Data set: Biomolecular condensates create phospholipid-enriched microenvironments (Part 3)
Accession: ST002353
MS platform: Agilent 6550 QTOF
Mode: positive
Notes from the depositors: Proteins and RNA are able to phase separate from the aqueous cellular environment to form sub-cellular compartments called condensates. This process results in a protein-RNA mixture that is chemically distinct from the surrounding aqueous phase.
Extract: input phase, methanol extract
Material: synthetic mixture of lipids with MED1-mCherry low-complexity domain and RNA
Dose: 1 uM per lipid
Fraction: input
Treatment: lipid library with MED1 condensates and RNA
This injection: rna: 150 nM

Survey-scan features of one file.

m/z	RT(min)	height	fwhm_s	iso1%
153.056	26.72	8.4e3	10	-
204.115	26.76	3.7e4	154	-
247.206	26.76	1.5e4	54	-
240.168	26.76	1.4e4	154	-
133.051	26.76	1.3e4	33	-
190.108	26.76	1.1e4	54	-
223.097	26.76	1.0e4	6	-
278.264	26.76	8.9e3	35	-
239.128	26.77	2.5e4	24	-
243.165	26.79	8.8e3	10	-
195.139	26.81	1.9e4	154	-
167.072	26.81	1.0e4	20	-
283.267	26.82	1.4e4	11	-
249.146	26.82	1.2e4	58	-
111.081	26.82	1.2e4	154	-
241.179	26.82	8.5e3	6	-
292.200	26.86	1.5e4	156	-
281.211	26.86	1.2e4	94	-
137.097	26.86	9.9e3	54	-
261.110	26.87	3.5e4	154	-
127.076	26.87	1.9e4	154	-
283.263	26.87	1.3e4	8	-
275.237	26.92	1.4e4	53	-
181.160	26.92	1.3e4	154	-
233.155	26.92	1.2e4	103	-
261.186	26.92	1.1e4	94	-
122.097	26.92	9.3e3	26	-
231.174	26.92	8.9e3	20	-
179.144	26.94	1.2e4	70	-
271.201	26.94	9.5e3	8	-
199.097	26.97	1.1e4	94	-
210.157	26.97	1.0e4	15	-
119.088	26.97	9.1e3	6	-
344.210	26.97	8.6e3	13	-
250.189	26.97	8.6e3	12	-
285.171	26.99	2.9e4	154	-
264.244	26.99	1.2e4	54	-
232.156	26.99	1.2e4	70	-
233.116	26.99	1.1e4	28	-
223.098	26.99	1.0e4	16	-
137.061	27.00	3.1e4	154	-
265.215	27.00	1.4e4	154	-
227.130	27.00	1.3e4	11	-
270.176	27.00	1.3e4	156	-
121.064	27.00	1.0e4	19	-
241.146	27.00	1.0e4	46	-
207.139	27.04	9.1e3	28	-
105.034	27.04	8.9e3	14	-
239.234	27.04	8.8e3	17	-
138.092	27.05	2.7e4	154	-
197.119	27.05	1.0e4	55	-
181.087	27.05	8.7e3	7	-
269.175	27.07	4.1e4	154	-
227.160	27.07	3.0e4	154	-
191.107	27.07	2.6e4	154	-
283.267	27.07	1.4e4	8	-
217.122	27.07	1.4e4	154	-
229.180	27.07	1.1e4	38	-
228.233	27.07	1.1e4	54	-
274.203	27.07	1.0e4	6	-
170.090	27.07	9.7e3	14	-
197.082	27.09	2.2e4	154	-
223.126	27.10	1.7e4	134	-
220.143	27.14	2.8e4	154	-
183.102	27.14	2.4e4	154	-
275.257	27.14	1.2e4	53	-
313.147	27.14	1.1e4	74	-
247.169	27.14	1.0e4	50	-
121.052	27.14	9.5e3	17	-
313.194	27.15	2.8e4	154	-
171.139	27.15	2.0e4	154	-
163.112	27.15	1.2e4	154	-
241.180	27.17	9.2e3	21	-
99.081	27.17	8.5e3	10	-
174.077	27.22	4.1e4	154	-
203.141	27.25	2.6e4	138	-
269.209	27.25	1.0e4	64	-
253.247	27.25	9.4e3	8	-
219.174	27.27	3.4e4	156	-
211.170	27.27	1.3e4	154	-
229.180	27.27	1.2e4	38	-
291.230	27.29	1.5e4	6	-
249.186	27.30	4.1e4	154	-
201.113	27.30	1.5e4	154	-
227.130	27.30	1.3e4	11	-
282.245	27.34	1.5e4	156	-
109.065	27.34	1.2e4	156	-
275.257	27.34	1.2e4	97	-
121.065	27.34	1.1e4	12	-
195.103	27.35	3.4e4	154	-
241.146	27.35	9.8e3	14	-
214.091	27.40	1.8e4	154	-
193.123	27.40	1.8e4	154	-
185.155	27.40	1.4e4	154	-
386.255	27.42	1.0e4	27	-
191.143	27.42	9.6e3	7	-
269.207	27.42	9.6e3	8	-
449.289	27.43	1.0e4	85	-
190.108	27.43	9.9e3	34	-
137.097	27.45	1.0e4	16	-
